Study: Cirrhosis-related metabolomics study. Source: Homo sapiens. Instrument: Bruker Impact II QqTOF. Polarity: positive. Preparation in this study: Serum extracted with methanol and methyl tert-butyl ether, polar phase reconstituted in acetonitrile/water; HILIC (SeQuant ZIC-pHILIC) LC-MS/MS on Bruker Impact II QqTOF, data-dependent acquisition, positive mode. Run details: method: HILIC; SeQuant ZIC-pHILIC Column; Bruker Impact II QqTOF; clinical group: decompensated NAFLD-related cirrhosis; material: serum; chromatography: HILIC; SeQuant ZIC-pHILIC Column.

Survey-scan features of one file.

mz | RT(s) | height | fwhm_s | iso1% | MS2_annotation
492.324 | 73 | 4.2e4 | 10 | 35 |
475.297 | 73 | 1.4e4 | 10 | 32 |
344.225 | 78 | 4.9e3 | 10 | 30 |
330.209 | 78 | 4.9e3 | 10 | 28 |
267.064 | 84 | 6.1e3 | 11 | - |
250.038 | 84 | 5.1e3 | 15 | - |
143.071 | 86 | 1.6e4 | 14 | 9 |
223.027 | 89 | 7.3e3 | 11 | - |
235.074 | 94 | 1.7e4 | 14 | 10 |
218.048 | 94 | 1.1e4 | 14 | - |
452.116 | 94 | 6.9e3 | 11 | - |
514.079 | 97 | 1.0e4 | 16 | 27 |
231.088 | 100 | 5.5e3 | 19 | 16 |
223.075 | 100 | 4.4e3 | 11 | - |
206.048 | 100 | 3.2e3 | 11 | - |
680.480 | 109 | 1.2e5 | 12 | 45 | C42H67NO4P+
663.453 | 109 | 3.8e4 | 12 | 55 |
129.055 | 109 | 2.4e4 | 12 | - |
209.011 | 109 | 1.6e4 | 15 | - |
146.081 | 109 | 7.8e3 | 12 | - |
226.038 | 109 | 4.1e3 | 12 | - |
485.356 | 112 | 1.0e4 | 15 | 52 |
543.398 | 112 | 8.5e3 | 15 | 62 |
594.429 | 112 | 8.4e3 | 15 | 53 |
776.519 | 112 | 7.9e3 | 15 | - |
492.363 | 112 | 5.8e3 | 15 | - |
463.343 | 112 | 5.6e3 | 15 | - |
393.286 | 115 | 3.3e4 | 21 | 27 |
602.427 | 115 | 2.5e4 | 18 | 59 |
548.379 | 115 | 2.5e4 | 18 | 38 |
558.402 | 115 | 2.3e4 | 15 | 52 |
631.449 | 115 | 2.2e4 | 15 | 61 |
624.442 | 115 | 2.2e4 | 18 | 64 |
653.462 | 115 | 2.1e4 | 15 | 63 |
609.436 | 115 | 2.1e4 | 15 | 67 |
595.422 | 115 | 2.0e4 | 18 | 58 |
675.475 | 115 | 2.0e4 | 18 | 73 |
580.416 | 115 | 2.0e4 | 15 | 68 |
660.470 | 115 | 2.0e4 | 18 | 60 |
529.381 | 115 | 1.9e4 | 15 | 53 |
